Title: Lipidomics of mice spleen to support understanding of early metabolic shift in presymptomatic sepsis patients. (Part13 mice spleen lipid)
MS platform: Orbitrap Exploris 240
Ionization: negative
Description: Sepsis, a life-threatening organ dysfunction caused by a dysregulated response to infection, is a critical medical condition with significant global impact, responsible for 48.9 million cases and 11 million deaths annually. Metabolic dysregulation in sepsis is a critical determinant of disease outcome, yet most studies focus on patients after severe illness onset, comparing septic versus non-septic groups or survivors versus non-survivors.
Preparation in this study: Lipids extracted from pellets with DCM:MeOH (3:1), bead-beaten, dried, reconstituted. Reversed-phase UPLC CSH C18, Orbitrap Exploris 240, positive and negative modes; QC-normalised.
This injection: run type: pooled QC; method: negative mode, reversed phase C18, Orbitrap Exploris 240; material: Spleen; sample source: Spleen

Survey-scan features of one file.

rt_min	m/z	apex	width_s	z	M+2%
1.35	549.988	4.8e5	3	1	-
1.35	951.156	4.7e5	2	-	-
1.35	445.084	4.4e5	3	-	-
1.35	818.180	4.3e5	3	-	-
1.35	507.062	3.6e5	5	1	-
1.35	820.179	3.3e5	3	-	-
1.35	489.092	2.9e5	4	-	-
1.36	904.110	1.7e6	3	1	71
1.36	653.082	5.1e5	4	1	30
1.36	670.288	4.5e5	4	1	-
1.36	608.317	4.1e5	5	-	-
1.36	819.181	3.7e5	3	-	-
1.37	828.112	5.6e5	3	1	67
1.37	515.956	5.2e5	5	-	-
1.37	423.074	4.1e5	3	1	42
1.38	511.962	2.3e6	6	1	81
1.38	528.309	9.6e5	4	1	14
1.38	575.924	7.6e5	3	-	-
1.38	888.079	7.3e5	3	-	-
1.38	967.075	3.1e5	2	-	-
1.39	571.929	2.8e6	3	1	83
1.39	483.040	4.4e5	4	-	-
1.40	963.098	1.6e6	3	-	-
1.40	962.098	1.6e6	2	-	-
1.40	298.047	1.5e6	7	-	-
1.40	226.007	1.3e6	4	-	-
1.40	227.005	9.6e5	3	-	-
1.40	299.043	9.4e5	7	1	-
1.40	201.071	3.1e5	8	-	-
1.41	604.043	5.3e5	8	-	-
1.41	549.091	4.8e5	7	-	-
1.41	605.044	3.4e5	8	-	-
1.41	451.059	3.1e5	3	-	-
1.42	1012.127	2.9e6	6	-	-
1.42	1015.124	2.1e6	6	1	-
1.42	452.278	1.7e6	4	1	-
1.42	497.093	1.4e6	5	1	52
1.42	203.087	1.2e6	6	-	-
1.42	627.067	9.5e5	6	1	-
1.42	590.041	8.3e5	6	1	44
1.42	621.092	7.8e5	7	1	43
1.42	561.040	7.2e5	5	-	-
1.42	544.038	4.7e5	6	-	-
1.42	203.074	4.5e5	6	-	-
1.42	1018.118	3.7e5	7	1	-
1.42	950.177	3.5e5	3	1	-
1.42	285.065	3.2e5	4	-	-
1.42	545.039	3.0e5	3	-	-
1.44	507.121	2.1e6	4	1	11
1.44	445.084	1.7e6	3	1	25
1.44	599.984	1.6e6	3	1	22
1.44	419.051	1.4e6	3	1	-
1.44	501.069	1.3e6	4	-	-
1.44	608.014	1.2e6	3	-	-
1.44	645.992	1.1e6	8	1	-
1.44	983.110	1.1e6	3	1	-
1.44	491.090	1.0e6	3	1	-
1.44	526.090	7.5e5	5	1	46
1.44	591.952	7.2e5	4	-	-
1.44	377.039	7.1e5	4	-	-
1.44	567.349	6.3e5	4	-	-
1.44	974.154	6.1e5	5	1	-
1.44	551.087	5.0e5	7	-	-
1.44	301.006	4.5e5	3	-	-
1.44	523.062	4.1e5	6	1	-
1.44	357.014	3.6e5	8	-	-
1.44	931.224	3.0e5	3	-	-
1.44	665.975	2.8e5	4	-	-
1.45	487.112	9.1e5	5	1	29
1.45	656.020	8.1e5	7	1	51
1.45	556.303	7.0e5	3	1	-
1.45	533.118	5.4e5	5	1	-
1.45	610.015	4.5e5	5	-	-
1.45	1438.274	4.1e5	5	1	-
1.45	674.025	3.8e5	5	-	-
1.46	629.066	3.3e5	6	-	-
1.46	1442.271	2.8e5	5	-	-
1.47	1013.127	2.5e6	6	-	-
1.47	493.069	1.5e6	3	1	34
1.47	1017.122	8.8e5	6	-	-
1.47	621.957	5.8e5	5	-	-
1.47	619.016	5.3e5	8	1	18
1.48	589.979	1.7e6	8	1	-
1.48	647.990	7.6e5	8	1	-
1.48	623.954	6.5e5	8	1	47
1.48	608.988	5.5e5	8	1	-
1.49	485.338	7.5e5	4	1	-
1.49	594.014	6.8e5	8	1	-
1.49	645.072	5.2e5	8	1	-
1.49	583.985	5.2e5	3	-	-
1.50	678.978	1.3e6	3	1	-
1.50	478.294	1.2e6	4	1	-
1.50	387.097	6.9e5	5	1	18
1.50	524.299	2.9e5	3	-	-
1.52	591.987	7.2e5	4	1	30
1.52	299.026	7.1e5	6	-	-
1.52	426.103	4.8e5	3	-	-
1.52	462.080	3.6e5	3	-	-
1.52	428.100	3.3e5	3	-	-
1.53	563.033	2.0e6	5	1	30
1.53	637.052	1.7e6	4	1	32
1.53	581.957	1.5e6	4	1	49
1.53	433.103	1.4e6	7	1	20
1.53	549.070	1.0e6	5	1	19
1.53	655.977	9.4e5	4	1	63
1.53	645.948	5.3e5	5	-	-
1.53	666.004	4.9e5	4	1	32
1.53	647.946	4.6e5	4	1	39
1.53	567.996	3.6e5	5	-	-
1.54	571.929	5.9e5	5	1	93
1.54	557.967	3.2e5	5	1	95
1.56	609.060	1.6e6	3	1	36
1.56	627.982	1.1e6	4	1	77
1.56	638.011	5.5e5	4	1	41
1.57	575.070	7.4e5	5	1	-
1.57	1132.105	4.2e5	3	1	76
1.57	602.089	4.1e5	5	1	28
1.57	998.074	2.7e5	3	1	84
1.58	449.043	2.8e6	5	1	25
1.58	493.069	2.7e6	3	1	24
1.58	521.082	2.1e6	5	1	31
1.58	663.958	1.7e6	5	1	98
1.58	609.035	1.6e6	4	1	22
1.58	371.066	1.6e6	4	1	21
1.58	653.086	1.4e6	5	1	-
1.58	617.934	6.4e5	4	1	94
1.58	585.099	6.3e5	5	1	33
1.58	1054.126	5.9e5	4	1	100
1.58	667.953	5.7e5	5	1	24
1.59	673.987	2.2e6	4	1	66
1.59	684.015	1.1e6	4	1	34
1.62	436.283	1.1e6	4	1	4
1.64	205.840	3.2e5	24	-	-
1.66	681.096	1.0e6	5	1	44
1.66	700.021	9.8e5	4	1	74
1.66	710.049	4.6e5	5	1	45
1.68	666.005	5.7e5	7	1	37
1.69	691.953	2.0e6	3	1	95
1.69	701.982	1.2e6	3	1	63
1.69	655.976	1.2e6	7	1	68
1.69	521.082	1.1e6	3	1	30
1.69	683.921	8.1e5	5	1	49
1.69	695.948	6.5e5	3	1	22
1.69	681.924	5.8e5	5	1	-
1.69	712.010	4.2e5	3	1	32
1.71	462.299	5.2e5	5	1	-
1.72	547.092	1.1e6	4	1	21
1.72	431.123	9.0e5	3	1	20
1.72	555.988	6.2e5	3	1	69
1.72	566.017	5.5e5	3	1	51
1.73	637.053	1.9e6	7	1	32
1.73	645.948	8.4e5	7	1	95
1.73	649.943	3.4e5	7	1	-
1.74	533.040	1.4e6	4	1	21
1.74	551.965	5.2e5	4	1	53
1.74	541.936	4.0e5	4	1	104
1.77	221.842	4.2e5	27	-	-
1.79	606.038	1.9e6	9	1	34
1.80	210.950	7.7e5	28	-	-
1.81	552.009	2.8e5	4	1	28
1.82	491.998	2.7e6	4	1	46
1.82	502.027	1.9e6	4	1	20
1.82	481.969	1.5e6	5	1	71
1.82	371.066	1.1e6	6	1	18
1.82	445.079	7.8e5	5	1	-
1.82	541.981	4.5e5	4	1	47
1.82	440.027	4.5e5	5	1	21
1.82	516.079	3.9e5	4	-	-
1.82	506.049	3.4e5	4	1	46
1.82	485.963	3.1e5	4	1	-
1.83	636.031	1.4e6	5	1	31
1.83	655.060	9.4e5	4	1	36
1.83	449.043	7.4e5	3	1	23
1.83	673.985	5.7e5	4	1	70
1.83	573.091	5.4e5	5	1	58
1.83	563.069	4.5e5	5	1	24
1.83	521.082	4.3e5	4	1	31
1.83	665.955	3.8e5	3	1	45
1.84	447.063	2.2e6	4	1	23
1.84	661.979	8.9e5	5	1	63
1.84	357.013	7.9e5	4	1	22
1.84	651.107	4.7e5	5	1	-
1.84	710.049	4.7e5	6	1	44
1.84	581.994	3.4e5	5	1	74
1.85	653.080	4.7e5	4	1	-
1.85	672.007	3.8e5	4	1	-
1.88	645.948	1.7e6	3	1	92
1.88	299.026	1.7e6	5	-	-
1.88	649.943	6.2e5	3	1	22
1.88	300.026	3.4e5	5	-	-
1.88	727.101	3.0e5	7	1	45
1.89	666.005	1.7e6	4	1	39
1.92	206.973	2.9e6	29	1	2
1.92	256.955	6.4e5	29	-	-
1.92	219.845	5.9e5	27	-	-
1.92	207.837	3.3e5	25	-	-
1.92	215.868	2.9e5	24	-	-
1.92	701.999	2.8e5	4	-	-
1.92	683.074	2.8e5	3	1	39
1.93	341.049	2.8e5	27	-	-
1.94	221.025	3.1e5	28	-	-
1.94	493.242	2.7e5	29	1	-
1.98	497.093	3.3e5	2	-	-
1.99	300.026	1.1e6	3	-	-
1.99	301.023	5.4e5	4	-	-
1.99	699.971	4.6e5	5	1	-
1.99	367.185	3.7e5	5	-	-
2.00	662.997	2.8e6	11	-	-
2.00	507.121	1.9e6	3	1	-
2.00	697.973	1.1e6	5	-	-
2.00	447.064	8.8e5	6	-	-
2.00	664.060	7.8e5	6	-	-
2.00	695.976	7.7e5	6	1	-
2.00	560.134	7.5e5	5	-	-
2.00	675.024	6.6e5	10	-	-
2.00	1123.195	5.9e5	7	-	-
2.00	448.064	5.9e5	5	-	-
2.00	665.063	5.5e5	6	-	-
2.00	1159.170	3.8e5	5	-	-
2.00	669.034	3.0e5	10	-	-
2.00	680.022	2.8e5	5	-	-
2.01	663.995	2.6e6	10	1	-
2.01	607.137	2.0e6	5	1	48
2.01	299.043	1.5e6	4	-	-
2.01	359.083	1.0e6	4	1	-
2.01	720.010	8.9e5	10	-	-
2.01	431.032	8.4e5	6	1	23
2.01	521.083	8.2e5	4	-	-
2.01	683.005	6.5e5	10	1	-
2.01	625.105	6.0e5	8	-	-
2.01	696.112	5.6e5	4	1	-
2.01	243.053	5.6e5	4	-	-
2.01	1122.193	5.0e5	6	-	-
2.01	695.110	4.7e5	11	-	-
2.01	656.101	4.4e5	10	-	-
2.01	315.057	4.1e5	5	-	-
2.01	201.071	4.1e5	5	-	-
2.01	227.022	4.0e5	3	-	-
2.01	731.040	3.9e5	8	-	-
2.01	502.859	3.9e5	9	-	-
2.01	623.109	3.8e5	8	1	-
2.01	1126.262	3.4e5	4	-	-
2.01	372.901	3.4e5	23	-	-
2.01	357.014	3.0e5	6	-	-
2.01	810.014	2.8e5	5	-	-
2.02	298.047	2.2e6	4	-	-
2.02	561.131	2.0e6	5	1	35
2.02	203.087	1.7e6	5	-	-
2.02	285.065	1.1e6	4	-	-
2.02	701.086	9.7e5	8	1	38
2.02	203.074	6.2e5	5	-	-
2.02	317.072	4.9e5	4	-	-
2.02	606.140	4.3e5	5	-	-
2.02	667.115	3.9e5	10	-	-
2.02	618.057	3.1e5	6	-	-
2.02	625.030	3.0e5	6	-	-
2.02	1115.241	3.0e5	4	-	-
2.03	635.059	6.9e5	6	1	-
2.03	719.091	4.8e5	10	1	47
2.05	655.101	1.7e6	10	-	-
2.05	327.233	8.6e5	3	-	-
2.05	722.008	7.4e5	10	1	-
2.05	730.039	6.0e5	10	-	-
2.05	649.089	5.0e5	6	-	-
2.05	666.060	4.9e5	6	-	-
2.05	748.044	3.9e5	7	1	-
2.06	721.012	5.5e5	10	-	-
2.06	889.369	5.0e5	4	-	-
2.06	693.135	3.1e5	6	-	-
2.07	451.022	4.0e5	3	-	-
2.07	693.035	3.5e5	10	-	-
2.07	732.038	2.9e5	8	1	-
2.08	727.105	7.8e5	4	1	44
2.08	668.033	5.7e5	10	-	-
2.08	665.993	5.2e5	8	-	-
2.08	712.028	4.7e5	6	-	-
2.08	596.101	4.5e5	3	-	-
2.08	1203.165	4.0e5	4	1	73
2.08	713.029	3.7e5	5	-	-
2.08	714.030	3.6e5	5	1	-
2.08	433.012	3.3e5	4	-	-
2.08	678.062	3.3e5	10	-	-
2.08	650.090	3.3e5	4	-	-
2.09	701.999	9.9e5	5	1	74
2.09	683.077	9.2e5	5	1	54
2.09	658.004	4.8e5	10	-	-
2.09	1202.164	3.2e5	5	-	-
2.10	698.974	4.5e5	10	-	-
2.11	1050.169	3.3e5	4	1	83
2.12	577.084	1.5e6	4	1	25
2.12	637.051	6.2e5	5	1	35
2.12	585.981	4.7e5	3	1	89
2.12	685.003	3.8e5	10	-	-
2.12	655.976	3.1e5	4	1	-
2.12	1088.145	2.8e5	3	1	-
2.13	596.009	8.3e5	3	1	72
2.13	210.950	4.8e5	5	-	-
2.13	256.955	4.1e5	5	-	-
2.13	711.073	4.1e5	3	1	26
2.14	606.037	4.6e5	4	1	-
2.14	497.092	4.2e5	5	1	61
2.14	785.093	3.7e5	3	1	-
2.15	490.111	1.9e6	2	1	100
2.15	524.061	1.4e6	4	-	-
2.15	494.105	6.0e5	2	-	-
2.15	221.025	3.0e5	12	-	-
2.15	452.139	2.8e5	2	-	-
2.16	464.163	9.0e5	6	-	-
2.16	417.244	5.3e5	6	-	-
2.16	505.051	4.6e5	6	-	-
2.17	357.013	6.0e5	6	1	20
2.17	474.192	5.9e5	6	-	-
2.17	731.065	5.3e5	5	1	51
2.17	495.221	3.1e5	6	-	-
2.17	683.505	2.7e5	3	1	-
2.19	325.184	1.4e6	5	1	7
2.19	304.914	1.3e6	158	-	-
2.19	311.169	1.2e6	5	1	-
2.19	421.226	1.0e6	4	1	-
2.19	339.200	7.3e5	4	-	-
2.19	752.510	6.1e5	4	1	-
2.19	297.153	5.3e5	6	1	-
2.19	604.150	5.1e5	5	-	-
2.19	445.084	4.7e5	5	1	-
2.19	672.137	4.4e5	5	-	-
2.19	225.008	4.4e5	6	-	-
2.19	873.397	4.3e5	6	1	-
2.19	288.936	4.2e5	10	1	-
2.19	265.148	4.1e5	4	1	-
2.19	277.184	4.0e5	4	-	-
2.19	735.520	4.0e5	3	1	-
2.19	429.195	3.6e5	4	-	-
2.19	291.200	3.5e5	4	-	-
2.19	583.117	2.9e5	7	1	-
2.19	570.846	2.8e5	21	-	-
2.20	373.045	1.8e6	6	1	18
2.20	431.032	9.0e5	9	1	-
2.21	429.266	2.9e5	6	1	-
2.21	805.395	2.8e5	5	-	-
2.22	440.888	3.9e5	20	-	-
2.22	803.398	3.8e5	5	-	-
2.22	466.160	3.3e5	6	-	-
2.22	249.978	3.0e5	10	-	-
2.22	801.400	2.9e5	5	1	-
2.23	449.043	8.2e5	4	1	20
2.23	494.105	8.2e5	3	1	-
2.23	859.345	7.2e5	3	1	-
2.23	303.233	6.3e5	4	-	-
2.23	458.128	4.2e5	4	-	-
2.23	203.082	3.3e5	4	-	-
2.24	1043.172	2.9e6	3	1	105
2.24	490.111	2.5e6	3	1	86
2.24	584.078	2.3e6	3	1	34
2.24	953.122	1.7e6	3	1	82
2.24	666.005	1.6e6	4	1	33
2.24	300.026	8.9e5	5	-	-
2.24	301.023	6.2e5	9	-	-
2.24	1025.162	5.0e5	3	1	-
2.24	513.117	3.0e5	3	-	-
2.24	235.926	3.0e5	13	-	-
2.25	655.976	2.7e6	4	1	70
2.25	717.105	1.4e6	4	1	42
2.25	680.057	7.7e5	6	1	39
2.25	1194.190	5.6e5	3	1	79
2.25	609.057	2.9e5	3	-	-
2.26	645.947	1.6e6	3	1	90
2.26	655.064	9.4e5	5	1	-
2.26	623.090	8.9e5	3	1	34
2.26	653.105	7.0e5	2	-	-
2.26	591.119	6.4e5	4	1	31
2.26	649.943	5.7e5	3	1	-
2.26	1193.189	4.5e5	3	-	-
2.26	642.015	3.0e5	3	1	71
2.26	1113.124	2.9e5	3	1	-
2.27	785.092	2.3e6	5	1	-
2.27	707.076	1.9e6	4	1	66
2.27	734.095	1.4e6	4	1	47
2.27	670.030	1.2e6	5	1	-
2.27	599.058	3.5e5	3	1	41
2.28	787.066	2.9e6	4	1	59
2.28	816.021	1.0e6	4	1	51
2.28	256.955	4.3e5	5	-	-
2.28	759.074	3.4e5	3	-	-
2.28	539.112	3.2e5	4	-	-
2.28	683.921	3.0e5	3	1	48
2.30	805.993	2.5e6	4	1	75
2.30	682.034	1.5e6	3	-	-
2.30	683.058	1.5e6	3	1	35
2.30	795.964	1.1e6	4	1	101
2.30	537.114	1.1e6	5	-	-
2.30	573.090	8.6e5	5	1	53
2.30	660.001	7.7e5	5	1	-
2.30	691.952	7.5e5	3	1	84
2.30	701.981	5.2e5	3	1	54
2.30	700.021	4.9e5	4	1	57
2.30	600.109	4.6e5	3	1	-
2.30	681.096	4.3e5	4	1	26
2.30	219.845	3.1e5	5	-	-
2.30	710.047	3.1e5	3	-	-
2.31	661.976	1.7e6	4	1	107
